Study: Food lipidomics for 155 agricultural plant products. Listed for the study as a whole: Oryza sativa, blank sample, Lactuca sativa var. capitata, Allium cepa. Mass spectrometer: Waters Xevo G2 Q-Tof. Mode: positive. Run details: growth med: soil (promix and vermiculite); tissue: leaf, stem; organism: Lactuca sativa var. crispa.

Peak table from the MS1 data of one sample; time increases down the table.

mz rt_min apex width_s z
383.270 1.51 3.5e2 5 -
129.103 1.51 3.0e2 4 -
243.211 1.52 5.4e2 4 -
999.535 1.52 2.8e2 5 -
147.933 1.54 7.1e2 4 -
188.958 1.54 6.3e2 11 -
223.064 1.54 8.9e2 6 -
1327.417 1.54 5.1e2 3 -
1052.598 1.54 5.0e2 5 -
602.414 1.54 4.0e2 5 -
149.044 1.54 3.6e2 4 -
616.414 1.54 3.5e2 3 -
995.814 1.55 1.5e3 4 -
996.278 1.55 6.8e2 3 -
618.408 1.55 4.9e2 1 -
389.112 1.56 1.6e3 5 -
995.558 1.56 9.0e2 3 2
243.210 1.56 6.3e2 5 -
191.090 1.56 1.1e3 4 -
298.080 1.56 8.8e2 4 -
262.226 1.56 6.9e2 2 -
995.303 1.56 6.2e2 3 -
281.053 1.56 5.2e2 4 -
575.394 1.56 4.0e2 5 -
263.232 1.56 2.8e2 2 -
996.310 1.57 7.4e2 2 -
573.372 1.57 5.4e2 5 -
602.400 1.57 4.1e2 5 -
600.401 1.57 3.8e2 6 -
171.147 1.57 3.4e2 6 -
521.342 1.58 1.1e3 4 1
574.399 1.58 8.7e2 4 -
560.374 1.58 6.3e2 4 1
599.402 1.58 5.5e2 3 -
224.066 1.58 4.0e2 4 -
588.368 1.58 3.9e2 4 -
515.320 1.59 1.5e3 9 1
621.218 1.59 3.3e2 4 -
167.056 1.59 3.3e2 6 -
547.369 1.61 4.2e2 4 -
149.024 1.62 3.7e2 3 -
521.335 1.62 1.0e3 1 -
633.404 1.62 2.9e2 7 -
585.421 1.63 5.2e2 7 -
403.227 1.63 5.1e2 2 -
478.284 1.64 4.6e2 3 -
139.043 1.64 2.8e2 2 -
181.123 1.66 4.0e2 2 -
617.423 1.66 3.1e2 6 -
602.436 1.67 5.0e2 4 -
149.023 1.67 3.0e2 5 -
584.424 1.67 5.9e2 2 -
714.501 1.67 3.8e2 2 -
409.266 1.68 8.3e2 1 -
118.087 1.68 4.2e2 1 -
342.297 1.68 8.4e2 4 -
602.407 1.69 5.4e2 4 -
583.421 1.69 1.2e3 3 -
144.984 1.69 4.8e2 1 -
171.143 1.69 3.4e2 5 -
228.232 1.70 1.3e3 5 -
181.119 1.70 4.3e2 3 -
688.506 1.70 3.5e2 2 -
391.259 1.70 3.0e2 2 -
584.433 1.71 3.6e2 2 -
619.426 1.71 9.6e2 5 -
326.363 1.71 3.7e2 3 -
644.510 1.71 3.4e2 2 -
478.291 1.72 1.1e3 4 -
302.304 1.72 6.2e2 4 -
584.405 1.72 5.1e2 3 -
522.344 1.72 4.6e2 5 -
408.263 1.72 4.0e2 2 -
600.486 1.72 3.2e2 2 -
584.419 1.73 5.4e2 2 -
538.351 1.73 3.1e2 3 -
146.982 1.73 3.1e2 8 -
479.300 1.73 3.7e2 1 -
326.381 1.74 7.5e2 3 -
615.409 1.74 3.8e2 2 -
600.409 1.74 3.6e2 4 -
602.430 1.74 6.4e2 2 -
144.983 1.74 5.8e2 5 -
171.147 1.74 2.8e2 2 -
599.417 1.75 3.2e2 8 -
617.431 1.76 7.0e2 1 -
170.124 1.76 3.2e2 8 -
181.122 1.76 3.3e2 2 -
144.986 1.76 2.9e2 3 -
556.441 1.77 6.8e2 3 -
633.418 1.77 4.4e2 5 -
784.487 1.77 4.7e2 2 -
617.403 1.77 4.1e2 3 -
199.171 1.77 4.1e2 1 -
322.276 1.77 3.5e2 2 -
601.431 1.77 1.2e3 2 -
147.931 1.77 8.7e2 11 -
300.279 1.77 4.3e2 2 -
546.383 1.77 4.2e2 2 -
367.256 1.77 3.8e2 4 -
560.348 1.77 3.2e2 4 -
512.415 1.78 6.6e2 4 -
621.415 1.78 3.5e2 2 -
532.354 1.78 1.3e3 4 -
585.424 1.78 3.6e2 2 -
349.242 1.78 3.5e2 2 -
399.353 1.79 1.5e3 4 1
518.338 1.79 1.5e3 3 1
672.416 1.79 6.1e2 2 -
620.396 1.79 5.0e2 3 -
349.255 1.79 5.0e2 3 -
602.413 1.79 4.7e2 3 -
547.366 1.80 1.3e3 2 -
190.957 1.80 8.5e2 16 -
574.362 1.80 6.8e2 3 -
509.279 1.80 6.6e2 3 -
620.439 1.80 4.3e2 5 -
548.358 1.80 3.5e2 4 -
560.358 1.80 3.3e2 4 -
171.152 1.80 3.1e2 3 -
603.398 1.81 5.9e2 3 -
149.026 1.81 5.2e2 3 -
617.416 1.81 5.0e2 6 -
399.357 1.82 1.1e3 6 1
575.376 1.82 5.4e2 4 -
603.427 1.82 4.9e2 3 -
468.391 1.83 9.5e2 4 -
1001.048 1.83 4.8e2 2 -
1328.764 1.84 5.3e2 3 -
672.424 1.84 4.9e2 6 -
269.250 1.84 4.8e2 3 -
1000.566 1.84 4.7e2 3 -
271.262 1.84 3.6e2 5 -
1329.074 1.84 3.2e2 2 -
997.541 1.84 3.1e2 3 -
673.412 1.84 2.8e2 4 -
999.309 1.85 1.5e3 4 2
999.054 1.85 1.4e3 3 2
1001.315 1.85 5.6e2 3 -
298.082 1.85 4.0e2 4 -
1331.745 1.85 3.0e2 2 -
297.082 1.86 9.9e2 5 -
998.803 1.86 7.7e2 3 -
1332.762 1.86 5.2e2 2 -
181.122 1.87 4.5e2 3 -
615.242 1.87 3.4e2 2 -
614.229 1.87 3.0e2 2 -
407.331 1.87 5.1e2 4 -
424.363 1.88 5.7e2 4 -
337.273 1.88 3.5e2 4 -
615.401 1.88 7.7e2 1 -
583.408 1.88 6.0e2 1 -
534.367 1.89 9.1e2 3 -
149.932 1.89 7.4e2 8 -
263.234 1.89 5.9e2 3 -
740.457 1.89 4.0e2 4 -
535.361 1.89 3.0e2 2 -
355.285 1.89 1.4e3 2 -
633.404 1.89 4.8e2 2 -
170.130 1.90 5.8e2 6 -
118.088 1.90 5.1e2 4 -
1000.591 1.90 3.2e2 2 -
540.332 1.90 3.0e2 3 -
601.417 1.90 1.6e3 3 -
619.436 1.90 1.0e3 1 -
363.312 1.90 8.5e2 3 -
147.932 1.90 7.7e2 13 -
629.463 1.90 3.1e2 3 -
856.539 1.90 3.1e2 2 -
337.255 1.91 2.8e2 2 -
615.410 1.91 3.6e2 6 -
584.425 1.91 3.0e2 2 -
344.315 1.91 6.2e2 4 -
380.341 1.91 3.5e2 2 -
520.333 1.91 3.4e2 6 -
1032.321 1.91 2.9e2 2 -
177.163 1.92 2.9e2 5 -
181.120 1.92 5.1e2 4 -
144.982 1.92 4.6e2 13 -
349.271 1.92 4.4e2 3 -
616.411 1.93 3.6e2 7 -
714.515 1.93 3.5e2 4 -
459.171 1.93 3.1e2 4 -
599.401 1.93 2.9e2 2 -
1133.303 1.93 4.7e2 4 3
376.251 1.93 4.4e2 2 -
454.291 1.94 1.3e3 3 -
1133.271 1.94 6.6e2 2 -
190.960 1.94 6.0e2 5 -
319.282 1.94 1.0e3 3 -
1132.941 1.94 7.4e2 4 -
1005.549 1.94 3.3e2 1 -
599.407 1.94 3.3e2 3 -
676.447 1.95 6.4e2 4 -
336.264 1.95 4.4e2 4 -
646.463 1.96 4.2e2 4 -
349.274 1.96 3.6e2 2 -
995.559 1.97 1.4e3 4 2
393.278 1.97 1.1e3 5 -
995.313 1.97 1.1e3 4 2
